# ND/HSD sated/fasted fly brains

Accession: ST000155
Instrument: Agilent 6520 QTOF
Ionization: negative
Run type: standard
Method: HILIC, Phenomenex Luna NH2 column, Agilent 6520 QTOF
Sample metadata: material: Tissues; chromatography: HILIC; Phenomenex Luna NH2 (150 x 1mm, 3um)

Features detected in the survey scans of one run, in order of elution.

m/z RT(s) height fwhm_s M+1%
270.885 974 1.1e3 22 -
371.869 977 6.8e2 9 -
412.823 977 6.4e2 21 -
312.900 979 1.1e3 25 -
171.138 979 6.8e2 37 -
396.866 980 1.2e3 22 -
212.915 981 6.8e2 11 -
196.907 982 8.0e2 7 -
270.888 983 1.2e3 4 -
542.065 983 6.5e2 7 -
274.882 984 1.0e3 17 -
152.930 986 8.2e2 48 -
220.888 986 8.1e2 20 -
208.070 987 6.6e2 16 -
249.025 987 6.3e2 27 -
325.019 988 8.3e2 10 -
138.940 989 1.6e3 88 -
196.904 989 1.2e3 37 -
137.935 989 6.9e2 15 -
248.869 989 6.2e2 8 -
293.890 990 1.8e3 56 -
248.972 990 1.7e3 27 -
220.886 990 7.9e2 28 -
212.914 990 6.5e2 9 -
354.852 991 6.2e2 53 -
691.975 992 1.3e3 10 -
188.904 992 7.1e2 22 -
380.904 992 6.3e2 22 -
192.903 993 1.3e3 82 -
274.880 994 1.5e3 29 -
150.936 994 1.3e3 38 -
209.934 994 6.8e2 19 -
214.914 995 1.8e3 43 -
235.181 995 6.6e2 38 -
312.899 996 1.2e3 20 -
194.940 996 1.0e3 8 -
440.876 996 6.1e2 7 -
176.982 997 8.0e2 8 -
247.043 998 8.8e2 8 -
1031.973 1001 6.1e2 17 -
338.893 1003 8.4e2 8 -
259.922 1004 8.0e2 69 -
337.895 1004 7.6e2 15 -
346.877 1005 8.1e2 36 -
194.940 1011 9.1e2 7 -
156.946 1014 1.8e3 17 -
398.859 1014 6.3e2 23 -
338.895 1015 8.9e2 22 -
165.019 1015 7.5e2 30 -
194.936 1018 1.2e3 15 -
257.924 1018 8.3e2 26 -
152.930 1019 8.4e2 31 -
289.909 1019 8.2e2 32 -
365.887 1020 9.4e2 41 -
312.900 1021 1.1e3 23 -
372.863 1022 6.8e2 45 -
212.915 1022 6.5e2 24 -
196.903 1023 1.2e3 7 -
188.903 1023 6.7e2 35 -
371.869 1024 8.2e2 30 -
294.889 1025 1.7e3 61 -
365.890 1026 1.2e3 13 -
287.911 1027 1.8e3 72 -
440.876 1027 8.2e2 17 -
293.889 1028 1.6e3 15 -
444.862 1028 7.6e2 86 -
442.866 1029 1.3e3 80 -
209.934 1030 6.1e2 29 -
352.858 1031 1.8e3 91 -
196.904 1031 1.5e3 32 -
150.936 1031 1.2e3 50 -
412.820 1033 6.9e2 10 -
247.043 1033 6.7e2 17 -
156.947 1034 1.4e3 40 -
294.891 1035 1.6e3 13 -
274.880 1035 1.6e3 59 -
440.870 1035 1.1e3 14 -
365.886 1035 9.6e2 12 -
268.901 1036 7.4e2 35 -
338.896 1037 1.0e3 9 -
138.942 1037 9.2e2 24 -
398.866 1037 6.4e2 8 -
209.932 1037 6.2e2 28 -
114.926 1041 9.4e2 13 -
395.863 1041 6.1e2 7 -
691.978 1042 8.1e2 20 -
152.932 1045 6.1e2 7 -
371.871 1045 6.1e2 4 -
171.138 1046 6.9e2 49 -
354.855 1046 6.3e2 18 -
290.905 1048 7.2e2 28 -
176.049 1048 6.2e2 8 -
294.892 1049 1.2e3 9 -
196.908 1051 1.0e3 8 -
270.887 1052 9.0e2 19 -
208.070 1052 6.9e2 8 -
192.904 1053 9.1e2 41 -
430.829 1053 7.3e2 9 -
338.899 1055 7.2e2 15 -
395.869 1056 9.0e2 27 -
